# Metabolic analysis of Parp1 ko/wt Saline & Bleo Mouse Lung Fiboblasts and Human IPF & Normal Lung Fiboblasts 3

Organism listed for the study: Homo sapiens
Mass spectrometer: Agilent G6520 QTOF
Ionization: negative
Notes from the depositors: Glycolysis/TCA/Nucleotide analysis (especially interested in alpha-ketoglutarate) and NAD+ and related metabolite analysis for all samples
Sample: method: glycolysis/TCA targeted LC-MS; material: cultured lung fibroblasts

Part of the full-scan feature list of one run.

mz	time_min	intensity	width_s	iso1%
242.221	30.23	6.3e2	11	-
197.807	30.23	5.7e2	34	-
250.038	30.24	9.3e2	32	-
250.980	30.24	6.4e2	21	-
286.104	30.24	5.5e2	16	-
288.911	30.24	5.4e2	13	-
156.943	30.24	5.0e2	8	-
196.902	30.24	4.9e2	7	-
425.084	30.24	4.8e2	26	-
174.989	30.26	8.1e2	54	-
982.324	30.26	7.2e2	8	-
757.980	30.26	6.9e2	74	-
828.989	30.26	6.8e2	80	-
347.013	30.26	6.8e2	7	-
276.050	30.26	5.5e2	9	-
152.933	30.26	5.3e2	7	-
435.086	30.28	7.9e2	16	-
725.499	30.29	7.1e2	8	-
272.883	30.29	7.0e2	33	-
249.972	30.29	6.6e2	14	-
329.094	30.29	5.5e2	8	-
195.904	30.31	1.1e3	46	-
330.920	30.31	6.7e2	12	-
325.179	30.33	5.4e2	9	-
351.220	30.33	4.9e2	28	-
312.167	30.34	6.0e2	5	-
130.086	30.34	5.7e2	23	-
176.988	30.36	1.0e3	40	-
599.095	30.36	6.6e2	29	59
723.479	30.36	5.8e2	9	-
284.268	30.38	1.1e3	16	-
279.161	30.38	6.3e2	34	-
481.961	30.38	5.7e2	8	-
608.102	30.38	5.5e2	11	-
968.992	30.39	5.3e2	20	-
345.088	30.41	8.5e2	11	-
994.026	30.41	6.2e2	43	-
195.029	30.41	5.9e2	9	-
330.914	30.41	5.4e2	7	-
199.170	30.43	8.4e2	29	-
1008.010	30.44	8.4e2	6	-
417.070	30.44	7.2e2	7	-
271.085	30.46	8.3e2	16	-
258.921	30.46	8.0e2	14	-
242.215	30.46	7.5e2	9	-
192.067	30.46	5.4e2	22	-
176.894	30.49	1.1e3	81	-
298.999	30.49	8.6e2	20	-
112.985	30.49	8.0e2	82	-
858.977	30.49	7.5e2	31	-
211.062	30.49	6.2e2	17	-
325.184	30.49	5.5e2	15	-
724.983	30.49	5.3e2	22	61
191.019	30.49	5.2e2	11	-
152.933	30.51	6.9e2	19	-
255.819	30.51	5.9e2	8	-
116.072	30.51	4.9e2	15	-
209.931	30.53	6.6e2	8	-
1036.056	30.53	5.5e2	11	-
209.066	30.54	8.6e2	15	-
487.294	30.54	6.0e2	7	-
608.104	30.54	5.8e2	9	-
269.245	30.56	9.3e2	13	-
211.065	30.56	7.4e2	7	-
345.087	30.58	1.1e3	16	-
225.078	30.58	7.7e2	43	-
249.975	30.58	6.0e2	17	-
130.088	30.61	5.2e2	9	-
293.178	30.63	9.4e2	15	-
316.060	30.63	7.1e2	145	-
174.988	30.64	8.2e2	15	-
357.931	30.64	7.2e2	19	-
882.019	30.64	5.8e2	26	-
469.943	30.64	5.0e2	12	-
339.034	30.66	6.3e2	12	-
336.897	30.66	4.8e2	30	-
174.955	30.68	8.8e2	71	-
1031.026	30.68	7.3e2	8	-
293.175	30.69	9.0e2	22	-
286.909	30.69	8.0e2	32	-
197.807	30.69	5.5e2	48	-
174.991	30.71	8.7e2	8	-
305.015	30.71	7.8e2	12	-
269.241	30.71	6.2e2	17	-
250.982	30.71	5.5e2	17	-
303.232	30.73	5.3e2	13	-
963.006	30.73	5.1e2	7	-
1080.018	30.73	4.8e2	16	-
196.905	30.74	6.9e2	20	-
265.150	30.76	8.1e2	9	-
150.934	30.76	7.9e2	39	-
262.063	30.76	6.9e2	22	-
347.010	30.76	6.8e2	29	-
271.088	30.76	5.7e2	6	-
1010.024	30.76	5.4e2	34	-
909.058	30.76	4.9e2	23	-
176.989	30.77	1.0e3	5	-
269.247	30.77	8.6e2	14	-
345.085	30.77	7.8e2	9	-
329.096	30.77	5.3e2	5	-
286.103	30.77	5.2e2	32	-
724.482	30.79	5.6e2	16	-
155.946	30.81	5.1e2	9	-
113.020	30.81	5.0e2	7	-
187.094	30.81	4.9e2	22	-
92.926	30.81	4.8e2	42	-
195.906	30.82	9.4e2	16	-
608.598	30.82	6.8e2	15	-
305.019	30.84	8.0e2	24	-
174.986	30.84	7.4e2	7	-
209.934	30.84	5.2e2	17	-
423.092	30.86	9.1e2	8	-
339.029	30.86	7.2e2	5	-
796.028	30.86	6.3e2	9	-
223.019	30.86	5.6e2	22	-
1006.976	30.87	5.7e2	31	-
191.019	30.87	5.0e2	8	-
176.896	30.89	7.9e2	17	-
183.005	30.89	7.5e2	20	-
138.018	30.89	7.4e2	8	-
968.998	30.89	6.6e2	35	-
325.012	30.91	7.5e2	17	-
709.948	30.92	6.7e2	18	-
1036.062	30.92	6.7e2	9	-
330.915	30.92	5.6e2	14	-
388.128	30.94	6.0e2	12	-
137.891	30.96	9.6e2	57	-
435.081	30.96	8.7e2	43	-
130.088	30.96	7.3e2	21	-
211.063	30.97	8.4e2	23	-
209.070	30.97	7.5e2	20	-
984.997	30.97	5.7e2	12	-
989.007	30.97	5.5e2	9	-
982.526	30.97	5.1e2	12	-
195.031	30.99	7.5e2	35	-
387.015	30.99	6.8e2	14	-
345.010	30.99	6.6e2	26	-
469.940	30.99	6.5e2	11	-
158.125	30.99	5.7e2	13	-
1177.232	30.99	5.4e2	30	-
303.230	30.99	5.2e2	22	-
325.018	31.01	8.5e2	24	-
593.977	31.01	7.4e2	67	-
725.506	31.01	6.1e2	24	-
1043.033	31.01	4.9e2	11	-
152.933	31.02	7.4e2	15	-
299.004	31.02	6.8e2	10	-
725.516	31.02	6.6e2	34	-
330.919	31.02	6.1e2	10	-
189.008	31.02	5.1e2	10	-
258.917	31.04	1.0e3	10	-
709.937	31.04	6.8e2	14	-
192.957	31.04	5.7e2	6	-
305.013	31.06	9.1e2	10	-
118.967	31.06	8.2e2	7	-
150.935	31.06	7.9e2	7	-
469.946	31.06	6.6e2	26	-
1092.134	31.06	5.7e2	26	-
866.001	31.06	5.2e2	24	-
1005.011	31.06	5.1e2	22	-
347.086	31.06	4.9e2	11	-
271.083	31.07	6.4e2	24	-
288.909	31.07	5.5e2	16	-
250.037	31.09	8.7e2	10	-
712.484	31.09	6.2e2	22	-
437.104	31.09	5.3e2	28	-
195.903	31.11	9.2e2	26	-
796.021	31.11	7.7e2	30	-
330.921	31.11	5.0e2	6	-
325.013	31.12	7.6e2	8	-
151.050	31.12	6.4e2	11	-
150.931	31.12	6.1e2	9	-
435.085	31.14	8.7e2	6	-
242.217	31.14	5.3e2	37	-
272.883	31.16	7.1e2	54	-
249.972	31.16	5.4e2	10	-
177.039	31.17	9.8e2	53	-
345.087	31.17	9.3e2	22	-
1010.030	31.17	4.8e2	6	-
195.906	31.19	8.8e2	27	-
271.086	31.19	8.7e2	10	-
293.178	31.19	7.9e2	24	-
196.904	31.19	6.3e2	40	-
286.911	31.21	7.6e2	30	-
347.010	31.21	7.4e2	14	-
312.904	31.21	5.8e2	12	-
487.296	31.21	5.8e2	21	-
329.091	31.21	5.4e2	32	-
174.990	31.22	9.5e2	38	-
176.988	31.22	7.5e2	22	-
113.021	31.22	7.2e2	36	-
112.985	31.22	7.1e2	25	-
286.099	31.22	5.9e2	12	-
330.914	31.22	5.1e2	8	-
242.176	31.24	7.1e2	33	-
858.977	31.24	5.2e2	23	-
116.076	31.24	5.2e2	10	-
1006.982	31.24	4.8e2	4	-
187.095	31.26	5.6e2	29	-
387.020	31.26	5.4e2	9	-
